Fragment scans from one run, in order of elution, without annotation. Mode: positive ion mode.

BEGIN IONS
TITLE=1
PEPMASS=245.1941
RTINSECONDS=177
238.043 22
236.029 11
228.059 15
220.031 12
210.049 20
208.032 9
202.022 10
192.038 8
190.025 5
174.028 6
162.060 100
144.049 15
134.065 11
120.084 5
116.055 5
86.102 78
85.034 30
84.086 15
END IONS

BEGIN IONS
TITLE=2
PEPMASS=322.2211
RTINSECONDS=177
285.118 6
281.208 7
280.206 40
280.169 10
279.230 17
278.226 96
278.137 31
277.133 8
276.210 22
260.125 8
236.215 9
235.184 39
234.200 14
162.059 10
152.132 7
151.127 100
110.077 7
84.086 6
END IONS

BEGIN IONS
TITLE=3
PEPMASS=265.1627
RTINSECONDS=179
247.075 3
221.059 6
210.047 2
177.062 13
166.092 7
162.060 3
149.065 3
145.033 11
121.089 8
120.086 100
117.038 3
116.076 18
110.076 3
104.061 2
103.060 11
84.087 3
72.087 12
70.071 6
END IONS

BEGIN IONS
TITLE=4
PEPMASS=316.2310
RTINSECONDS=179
302.127 38
284.117 15
277.133 100
259.122 37
233.143 12
231.081 32
173.132 10
171.154 5
170.065 6
162.060 5
159.116 5
151.066 6
150.060 8
134.065 5
132.050 7
110.077 6
86.103 7
72.087 7
END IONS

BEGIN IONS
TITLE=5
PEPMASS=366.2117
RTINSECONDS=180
236.133 10
233.169 10
187.149 15
185.096 5
171.157 5
162.062 10
156.081 5
147.118 10
137.064 13
136.082 11
130.091 6
129.107 6
121.090 5
120.085 100
110.077 18
86.102 31
72.087 5
70.070 5
END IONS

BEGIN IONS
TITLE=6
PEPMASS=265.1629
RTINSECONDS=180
254.036 1
247.075 2
221.060 3
177.061 3
167.094 1
166.090 7
149.066 2
145.033 3
131.054 2
121.089 9
120.086 100
116.075 14
110.077 3
103.060 9
93.076 2
84.087 2
72.087 22
70.071 4
END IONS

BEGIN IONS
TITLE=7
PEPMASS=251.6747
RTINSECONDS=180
250.163 19
249.164 100
234.954 13
175.126 10
174.991 5
151.127 6
149.109 8
147.119 9
147.099 5
146.064 5
137.110 6
130.092 24
120.088 9
110.077 18
103.059 5
86.102 28
84.086 30
84.050 12
END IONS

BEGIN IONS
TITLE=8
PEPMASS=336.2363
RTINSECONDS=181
336.231 19
334.216 10
320.210 8
319.204 40
282.031 7
234.127 27
207.124 15
206.122 100
162.059 11
146.064 14
143.123 15
136.081 8
130.069 7
120.086 15
114.096 8
110.076 10
107.054 24
86.102 11
END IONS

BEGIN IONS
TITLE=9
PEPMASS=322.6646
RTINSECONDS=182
280.204 14
278.228 16
253.136 14
250.147 20
235.121 21
162.059 17
156.082 100
151.127 18
143.123 24
137.064 39
136.080 91
120.084 14
119.054 26
110.076 50
91.059 27
86.102 30
84.087 18
70.071 17
END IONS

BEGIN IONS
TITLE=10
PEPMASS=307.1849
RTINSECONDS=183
307.180 15
175.124 11
170.100 11
149.063 6
137.063 34
136.081 6
130.068 6
121.070 6
120.085 6
112.092 80
110.075 24
107.056 7
86.102 12
85.033 7
84.088 7
72.087 9
71.075 6
70.072 100
END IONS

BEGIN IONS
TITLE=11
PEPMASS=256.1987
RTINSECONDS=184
239.187 13
238.184 100
221.175 5
220.173 59
218.159 3
212.059 4
198.152 3
192.179 2
180.142 2
132.049 4
124.118 2
122.102 3
120.086 3
108.085 6
96.087 5
94.069 3
91.059 3
84.086 3
END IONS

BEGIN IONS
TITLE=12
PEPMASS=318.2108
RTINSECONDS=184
316.218 12
302.127 10
282.032 8
277.133 26
259.121 11
238.043 9
173.132 35
159.117 100
136.080 11
130.091 11
129.107 9
123.122 17
120.085 8
114.096 22
110.077 15
102.096 45
86.102 44
72.088 20
END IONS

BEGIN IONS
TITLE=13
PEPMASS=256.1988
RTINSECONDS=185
240.190 4
239.187 14
238.184 100
234.956 3
225.057 6
221.177 10
220.173 64
198.154 5
132.051 4
122.101 4
120.086 8
110.102 4
110.077 7
108.085 5
96.087 8
94.071 4
91.061 3
84.086 7
END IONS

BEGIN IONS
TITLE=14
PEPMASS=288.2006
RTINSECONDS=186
216.105 5
215.105 9
170.102 15
168.085 4
156.083 5
147.119 5
143.124 13
132.107 9
130.109 4
130.090 8
130.069 4
129.107 100
120.086 6
110.076 9
107.055 6
86.102 25
84.086 7
72.087 37
END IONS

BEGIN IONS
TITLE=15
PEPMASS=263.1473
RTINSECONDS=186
244.100 2
190.055 4
175.093 2
170.067 3
146.064 2
130.092 2
130.071 2
129.107 2
121.090 7
120.086 100
116.075 24
110.077 3
107.055 2
104.062 2
103.060 11
93.074 2
84.086 5
70.072 8
END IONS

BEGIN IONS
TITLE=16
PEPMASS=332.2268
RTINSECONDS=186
330.123 32
245.114 11
244.111 35
216.118 10
174.135 10
173.133 69
156.079 12
147.118 9
136.082 18
133.055 9
132.050 100
129.108 12
128.111 12
120.086 22
110.076 18
105.063 25
86.102 21
70.071 14
END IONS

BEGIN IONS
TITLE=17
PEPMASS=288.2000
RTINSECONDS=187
216.107 17
215.103 16
189.127 15
180.083 32
170.100 100
157.100 16
156.085 15
143.122 28
132.107 49
132.090 17
130.127 18
130.070 23
129.106 78
120.084 20
110.077 33
86.102 80
84.086 18
72.087 63
END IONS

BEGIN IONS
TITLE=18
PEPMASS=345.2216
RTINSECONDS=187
329.113 17
247.051 15
229.123 20
212.096 28
201.129 28
187.113 100
169.102 36
166.091 24
159.095 14
142.091 36
141.107 30
132.106 13
129.108 30
127.091 26
110.077 28
86.103 43
84.087 22
72.087 31
END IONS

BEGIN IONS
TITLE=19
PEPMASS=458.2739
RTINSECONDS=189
440.258 49
439.190 19
422.163 20
323.093 29
320.202 31
303.172 32
294.221 48
277.195 40
206.121 100
204.107 30
201.059 19
176.112 35
173.133 22
155.123 34
147.049 84
136.080 22
86.102 20
72.088 20
END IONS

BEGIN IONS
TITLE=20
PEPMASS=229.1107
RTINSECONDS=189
220.033 10
202.022 8
184.101 8
184.011 6
183.096 100
170.064 6
168.082 9
158.100 28
154.068 7
146.065 20
144.085 7
143.077 12
142.071 8
132.085 12
130.071 10
128.053 8
115.059 13
110.075 11
END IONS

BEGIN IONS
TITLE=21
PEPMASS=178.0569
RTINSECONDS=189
178.053 72
174.992 10
150.059 10
149.058 6
147.067 9
146.064 80
138.040 7
136.044 9
134.030 6
132.048 60
130.069 12
129.058 24
129.036 28
128.055 100
117.063 9
110.066 11
104.055 13
95.054 6
END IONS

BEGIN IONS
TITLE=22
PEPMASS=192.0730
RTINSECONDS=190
147.068 6
146.065 100
132.049 13
129.055 4
128.054 50
118.070 6
104.055 2
91.060 3
END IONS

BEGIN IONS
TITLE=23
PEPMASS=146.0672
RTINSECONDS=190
146.065 41
132.049 5
130.051 5
129.051 34
128.055 100
120.058 1
119.055 1
118.070 7
117.063 7
105.050 6
103.059 2
102.051 4
101.046 3
95.054 3
92.066 2
91.060 15
77.045 4
75.029 2
END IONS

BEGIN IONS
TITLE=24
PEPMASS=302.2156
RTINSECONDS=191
266.037 25
238.042 21
220.031 18
214.101 15
188.075 100
177.058 39
159.096 30
146.064 79
145.032 18
144.085 22
143.123 27
137.065 38
132.107 42
132.085 18
120.086 25
110.077 41
86.102 37
72.087 32
END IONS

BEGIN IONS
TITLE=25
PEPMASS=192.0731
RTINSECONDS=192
147.068 7
146.065 100
133.052 1
132.049 18
129.055 4
128.054 50
118.070 6
104.055 2
91.060 2
END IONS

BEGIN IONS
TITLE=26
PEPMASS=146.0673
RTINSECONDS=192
146.064 35
132.048 2
130.046 5
129.051 31
128.054 100
127.045 1
119.054 3
118.070 6
117.062 11
105.050 8
103.059 2
102.043 1
101.044 4
95.055 3
91.060 16
77.045 3
75.029 2
END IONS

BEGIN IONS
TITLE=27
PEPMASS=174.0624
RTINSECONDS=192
147.070 6
146.065 79
133.057 1
132.049 43
130.069 2
129.052 14
128.054 100
119.074 1
119.054 2
118.070 8
117.063 3
105.050 4
104.055 12
103.059 2
101.044 2
95.055 1
91.060 11
77.045 2
END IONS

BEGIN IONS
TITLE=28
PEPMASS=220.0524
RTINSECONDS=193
204.038 4
203.025 3
202.022 21
192.035 4
186.026 5
184.012 13
174.059 3
174.023 3
156.060 3
147.068 9
146.065 100
132.049 6
130.069 5
129.057 8
128.054 28
120.086 5
118.070 10
107.054 5
END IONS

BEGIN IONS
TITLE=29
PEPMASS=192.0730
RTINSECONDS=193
147.068 7
146.065 100
133.053 1
132.049 19
129.055 5
128.054 51
118.070 6
104.055 2
91.060 2
END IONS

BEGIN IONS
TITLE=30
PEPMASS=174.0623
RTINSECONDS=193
147.068 7
146.064 76
133.052 3
132.049 38
130.049 1
129.051 15
128.054 100
119.057 2
118.070 8
117.064 5
105.050 6
104.054 6
103.058 3
95.054 2
91.059 6
END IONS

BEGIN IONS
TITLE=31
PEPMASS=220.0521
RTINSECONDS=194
204.036 5
203.026 4
202.022 23
194.049 4
186.027 6
184.012 13
174.025 4
160.081 7
147.067 9
146.065 100
132.049 8
130.070 8
129.053 6
128.054 50
120.086 5
118.070 5
117.061 3
107.055 9
END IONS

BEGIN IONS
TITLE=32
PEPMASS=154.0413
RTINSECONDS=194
146.065 67
145.057 5
144.047 6
133.057 11
132.049 42
130.068 21
129.062 100
128.053 61
117.066 6
105.053 4
104.055 6
102.051 6
91.061 6
END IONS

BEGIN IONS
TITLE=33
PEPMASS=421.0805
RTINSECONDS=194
284.048 10
267.041 11
266.036 100
263.142 9
248.027 46
240.059 17
238.042 15
230.015 15
222.048 12
220.031 10
204.036 7
186.028 7
173.134 7
146.065 14
136.080 13
120.085 6
110.076 7
86.102 10
END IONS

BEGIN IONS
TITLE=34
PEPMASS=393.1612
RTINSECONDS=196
300.113 58
279.137 20
246.103 18
240.091 54
231.117 13
230.108 17
217.098 16
216.092 100
201.127 13
185.171 29
166.091 17
136.081 42
120.086 41
116.077 13
110.077 24
86.102 56
84.087 14
72.087 19
END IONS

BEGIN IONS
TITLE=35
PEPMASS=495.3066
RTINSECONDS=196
479.276 15
478.272 42
467.275 37
466.272 100
453.261 12
452.257 37
422.219 12
421.215 38
350.178 17
324.163 8
271.100 11
253.090 10
229.206 10
225.095 24
155.123 32
129.143 14
112.117 22
100.081 15
END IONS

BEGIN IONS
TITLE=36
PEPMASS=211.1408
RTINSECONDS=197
155.074 13
151.116 38
147.122 24
146.066 23
137.065 10
133.106 100
131.089 14
119.090 24
109.107 12
109.070 52
105.075 68
105.051 11
95.091 17
95.054 19
93.075 21
91.059 58
81.076 27
79.060 16
END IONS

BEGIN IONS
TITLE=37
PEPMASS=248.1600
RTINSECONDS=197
226.097 12
225.095 100
210.071 17
207.085 5
197.100 6
182.077 7
179.089 8
155.122 60
131.054 13
120.062 8
119.054 6
113.075 10
112.117 26
107.054 12
104.067 5
103.060 8
91.059 11
84.086 13
END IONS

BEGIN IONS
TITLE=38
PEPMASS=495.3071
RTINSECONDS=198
479.275 17
478.272 45
467.275 34
466.272 100
453.260 11
452.257 30
422.218 12
421.215 38
350.178 18
324.163 8
271.100 10
253.090 13
229.206 10
225.095 28
155.123 37
129.143 16
112.117 26
100.081 15
END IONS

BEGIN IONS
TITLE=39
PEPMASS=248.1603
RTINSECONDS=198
226.098 15
225.095 100
211.078 5
210.072 17
207.084 6
197.101 5
182.076 8
179.090 7
155.123 65
131.054 11
120.062 9
119.054 8
113.076 12
112.117 24
107.055 15
103.059 6
91.060 11
84.087 12
END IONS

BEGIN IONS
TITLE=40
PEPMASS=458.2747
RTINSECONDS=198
442.244 8
441.241 19
310.216 14
294.219 12
293.190 18
292.205 12
277.196 18
276.210 17
236.132 8
223.119 12
222.116 87
221.132 15
207.125 17
206.122 100
205.138 19
123.049 11
107.054 12
72.087 9
END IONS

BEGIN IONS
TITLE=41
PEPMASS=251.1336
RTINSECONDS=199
226.098 92
225.094 100
211.075 19
210.071 17
182.076 13
179.088 14
156.126 37
155.123 74
131.054 18
120.061 14
119.053 13
113.121 13
113.076 24
112.117 40
107.055 73
103.059 15
91.060 14
84.087 30
END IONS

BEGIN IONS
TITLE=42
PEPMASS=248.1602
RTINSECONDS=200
226.098 15
225.095 100
211.078 6
210.072 16
207.085 6
182.077 8
179.090 7
155.123 60
131.054 11
120.062 9
119.054 7
113.076 13
112.117 27
107.054 16
104.067 6
103.059 6
91.060 11
84.087 16
END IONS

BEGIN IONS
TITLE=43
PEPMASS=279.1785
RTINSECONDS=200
191.074 10
167.111 3
167.081 2
166.090 11
163.082 2
159.098 2
149.068 2
147.119 3
146.064 4
143.090 2
130.071 4
121.088 4
120.086 68
110.075 3
103.060 3
86.102 100
84.086 3
69.076 8
END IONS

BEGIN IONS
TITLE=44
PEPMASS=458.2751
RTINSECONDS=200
441.240 17
323.095 10
310.215 9
294.222 13
293.190 13
292.205 9
277.196 16
276.211 14
223.119 10
222.117 66
221.132 16
207.125 15
206.121 100
205.138 19
136.080 10
123.049 9
107.054 10
72.087 10
END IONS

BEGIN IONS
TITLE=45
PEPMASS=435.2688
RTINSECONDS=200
340.189 25
329.187 46
318.178 40
227.106 100
215.143 30
204.138 50
199.112 71
185.168 83
173.132 26
147.118 42
136.081 24
130.092 24
129.107 49
120.085 30
86.103 61
84.087 31
72.087 24
70.071 26
END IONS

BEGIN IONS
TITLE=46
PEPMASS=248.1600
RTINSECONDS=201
226.099 15
225.095 100
211.077 6
210.072 16
197.100 6
182.077 8
179.090 7
155.123 64
131.055 11
120.062 10
119.054 9
113.076 13
112.117 24
107.054 13
104.067 6
103.059 8
91.060 12
84.087 15
END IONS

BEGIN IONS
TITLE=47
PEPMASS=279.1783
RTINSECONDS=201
237.037 9
225.095 7
209.044 8
193.049 37
191.074 11
175.037 6
166.090 11
131.055 11
130.070 8
121.088 10
120.086 86
114.106 8
110.075 11
107.055 25
103.061 9
86.102 100
84.087 17
69.078 8
END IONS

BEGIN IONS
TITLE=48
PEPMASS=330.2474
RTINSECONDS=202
231.178 7
225.096 8
212.114 6
201.126 5
199.148 6
185.166 6
173.133 100
171.155 32
162.057 6
136.081 7
132.108 8
128.111 15
120.084 6
110.077 6
86.102 58
84.087 9
84.051 5
72.087 29
END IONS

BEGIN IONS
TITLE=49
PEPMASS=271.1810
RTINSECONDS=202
229.208 6
206.122 15
191.075 43
165.096 24
163.080 22
155.122 48
151.078 7
150.072 56
148.055 6
135.049 19
134.079 7
129.143 8
121.070 8
113.076 12
112.117 35
108.057 6
107.054 100
84.087 15
END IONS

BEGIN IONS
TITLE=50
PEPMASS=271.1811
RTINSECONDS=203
206.122 12
192.077 5
191.074 36
165.096 18
163.080 15
155.123 45
151.079 8
150.072 44
148.057 7
135.049 16
134.077 6
129.144 7
121.069 10
113.076 10
112.117 34
108.058 7
107.054 100
84.087 15
END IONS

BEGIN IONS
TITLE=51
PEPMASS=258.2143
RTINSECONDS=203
242.207 1
241.202 13
240.200 100
223.193 5
222.189 38
212.171 2
159.096 1
147.121 1
140.112 2
121.105 2
110.075 1
109.105 1
107.091 1
96.088 2
95.090 5
91.060 1
81.076 5
70.072 2
END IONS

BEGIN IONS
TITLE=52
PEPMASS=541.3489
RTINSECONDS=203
524.316 9
464.254 19
458.267 9
378.261 11
377.258 46
362.245 14
360.231 8
319.204 12
303.175 9
248.132 19
241.043 9
206.121 10
192.077 12
191.074 100
151.080 11
136.080 14
129.143 18
112.117 12
END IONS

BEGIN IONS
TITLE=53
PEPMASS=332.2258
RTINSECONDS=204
225.094 5
215.132 4
201.129 3
174.138 7
173.133 100
161.064 4
155.122 4
149.065 7
147.048 5
136.080 7
132.107 4
129.108 4
128.112 17
123.050 10
120.085 13
110.076 5
86.102 51
72.087 6
END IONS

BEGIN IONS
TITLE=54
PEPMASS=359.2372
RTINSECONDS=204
229.122 23
228.132 11
212.096 22
201.128 26
200.145 100
188.077 20
183.117 46
166.089 24
159.097 17
155.123 66
141.107 56
138.095 16
132.106 25
129.107 13
120.086 16
113.113 11
110.076 15
86.102 83
END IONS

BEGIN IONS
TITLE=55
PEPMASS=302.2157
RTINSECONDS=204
245.083 5
218.158 6
216.127 5
206.122 5
202.112 5
195.015 4
189.128 9
171.117 6
159.096 4
145.054 4
144.126 6
143.123 69
132.107 21
120.087 5
107.054 8
102.096 7
87.106 4
86.102 100
END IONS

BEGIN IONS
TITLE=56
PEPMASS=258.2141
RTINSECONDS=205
242.204 2
241.203 10
240.200 100
238.181 2
223.191 6
222.189 36
133.107 2
120.086 3
110.076 3
109.107 2
105.074 2
96.089 1
95.091 6
93.076 2
91.060 2
84.086 2
81.076 4
70.070 3
END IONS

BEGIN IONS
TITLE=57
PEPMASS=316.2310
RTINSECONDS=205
287.120 10
223.032 7
188.076 28
158.140 7
158.122 6
157.139 75
147.120 8
146.064 15
132.106 14
132.088 6
121.071 6
120.086 13
110.076 9
109.108 8
107.052 6
87.105 7
86.102 100
84.087 8
END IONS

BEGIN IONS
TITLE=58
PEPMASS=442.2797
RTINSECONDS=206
426.249 3
425.246 10
424.261 1
295.224 2
294.221 13
278.198 3
277.195 17
276.211 14
223.148 5
221.140 1
220.137 8
207.125 14
206.122 100
205.138 18
149.064 4
112.117 2
107.054 10
72.087 4
END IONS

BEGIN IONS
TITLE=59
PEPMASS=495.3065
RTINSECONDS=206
493.284 100
479.276 17
478.271 33
467.276 28
466.273 78
452.255 27
421.215 27
350.176 13
266.094 13
265.090 61
253.089 13
251.073 20
229.205 27
229.158 24
225.094 21
155.122 47
129.144 19
112.117 20
END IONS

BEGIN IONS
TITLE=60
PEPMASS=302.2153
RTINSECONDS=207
256.195 10
238.184 10
216.126 17
206.122 15
202.111 10
189.128 19
177.059 10
159.096 11
143.123 65
137.065 8
132.106 22
129.107 19
120.085 39
110.077 14
107.054 55
102.097 20
86.102 100
84.086 26
END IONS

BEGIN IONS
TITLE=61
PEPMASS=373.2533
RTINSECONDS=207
315.174 23
312.162 19
285.161 14
243.136 30
242.153 68
225.125 13
215.143 42
214.160 15
197.134 78
196.148 42
156.084 14
132.106 41
131.123 24
129.071 21
120.084 15
101.077 15
86.103 100
84.049 25
END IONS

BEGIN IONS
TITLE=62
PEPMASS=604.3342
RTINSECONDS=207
586.314 29
568.303 18
551.296 30
550.293 70
532.282 20
521.285 46
520.282 100
455.276 15
454.272 49
442.271 23
384.229 21
277.193 16
275.179 35
207.125 17
206.121 99
198.118 18
180.107 37
150.096 36
END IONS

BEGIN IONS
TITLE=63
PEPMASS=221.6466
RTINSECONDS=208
207.126 2
206.122 22
163.063 3
162.060 34
149.064 4
148.044 2
144.049 6
134.065 4
121.070 4
116.055 2
108.058 7
107.054 100
105.049 2
103.059 1
100.081 2
95.055 1
77.044 1
72.087 3
END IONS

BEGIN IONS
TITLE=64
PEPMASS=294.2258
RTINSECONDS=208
277.191 4
241.042 5
223.031 5
207.126 11
206.121 100
205.021 4
181.103 24
163.090 17
162.059 6
156.082 6
149.063 5
120.086 14
110.077 9
107.054 38
100.084 3
98.064 3
84.088 3
72.087 12
END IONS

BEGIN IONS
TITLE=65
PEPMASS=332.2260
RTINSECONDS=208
207.070 8
201.125 4
175.042 8
174.136 5
173.133 100
162.062 2
147.047 4
136.084 3
132.108 5
129.110 3
128.113 11
120.085 4
112.092 7
110.078 2
87.105 2
87.060 3
86.102 46
70.071 9
END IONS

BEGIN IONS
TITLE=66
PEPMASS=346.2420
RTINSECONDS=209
296.047 17
282.032 11
276.157 12
275.150 29
236.026 9
233.155 34
215.144 23
197.132 10
188.150 9
187.148 100
185.168 10
143.128 10
142.126 35
136.080 9
132.106 13
130.090 9
86.102 94
74.066 12
END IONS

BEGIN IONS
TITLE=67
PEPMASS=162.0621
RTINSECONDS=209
162.060 100
148.046 1
145.053 2
144.049 25
134.064 8
129.051 2
120.049 6
117.059 4
117.041 1
116.055 54
107.054 1
106.072 1
105.051 1
94.071 1
92.054 2
90.047 2
89.044 26
79.060 1
END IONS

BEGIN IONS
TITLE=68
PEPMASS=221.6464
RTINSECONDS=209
206.122 8
163.063 9
162.060 100
149.064 1
148.044 7
145.053 2
144.049 18
135.066 1
134.065 12
121.069 2
116.054 8
108.057 2
107.054 41
106.070 1
105.050 1
92.054 1
72.087 1
END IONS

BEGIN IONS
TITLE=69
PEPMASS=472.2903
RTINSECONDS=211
455.257 18
324.231 12
307.206 17
306.221 15
294.221 14
277.195 18
276.211 13
250.147 8
237.135 16
236.132 100
235.148 19
220.137 7
207.125 15
206.122 100
205.138 17
137.065 23
107.054 9
72.087 9
END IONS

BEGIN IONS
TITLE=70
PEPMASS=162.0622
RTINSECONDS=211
162.059 100
160.046 1
146.064 2
145.053 2
144.049 25
143.079 1
134.064 6
130.070 2
120.049 6
117.057 6
116.054 51
116.030 2
105.051 3
92.055 2
91.057 2
89.044 19
END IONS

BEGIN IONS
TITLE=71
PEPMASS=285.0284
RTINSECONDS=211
214.101 1
184.077 1
173.136 2
158.013 3
157.019 3
156.016 89
152.020 4
132.018 5
130.021 8
120.061 5
110.065 10
109.052 7
108.050 100
105.076 2
93.059 3
92.055 63
80.055 3
65.045 2
END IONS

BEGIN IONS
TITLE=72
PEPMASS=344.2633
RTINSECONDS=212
245.190 8
230.160 8
229.159 42
213.164 5
204.068 11
199.182 4
187.147 11
186.172 4
185.169 52
183.154 9
132.105 8
129.105 5
120.087 5
107.056 6
87.106 4
86.102 100
72.087 13
70.072 13
END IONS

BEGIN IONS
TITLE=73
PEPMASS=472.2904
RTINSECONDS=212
455.256 17
324.231 11
307.206 17
306.221 15
294.221 12
277.195 17
276.210 12
250.148 7
237.135 17
236.132 100
235.148 19
220.137 7
207.125 15
206.122 100
205.138 17
137.064 25
107.054 10
72.087 9
END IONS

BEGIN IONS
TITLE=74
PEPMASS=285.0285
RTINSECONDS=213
285.025 1
219.047 1
184.079 2
173.136 1
158.013 2
157.020 5
156.016 100
152.021 9
132.018 3
130.022 10
120.061 4
110.065 9
109.053 6
108.049 99
93.058 3
92.055 62
80.056 3
65.043 1
END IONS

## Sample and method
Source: Mus musculus
MS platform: impact
This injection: material: feces; infection phase: post; extract: 50% methanol; treatment: Trypanosoma cruzi infection (CL+Luc); time: day 35 post-infection; method: LC-MS C18 positive ESI, maXis Impact; health: Chagas disease (infected); latitude and longitude as deposited: 32.84 N, 117.26 W
MassIVE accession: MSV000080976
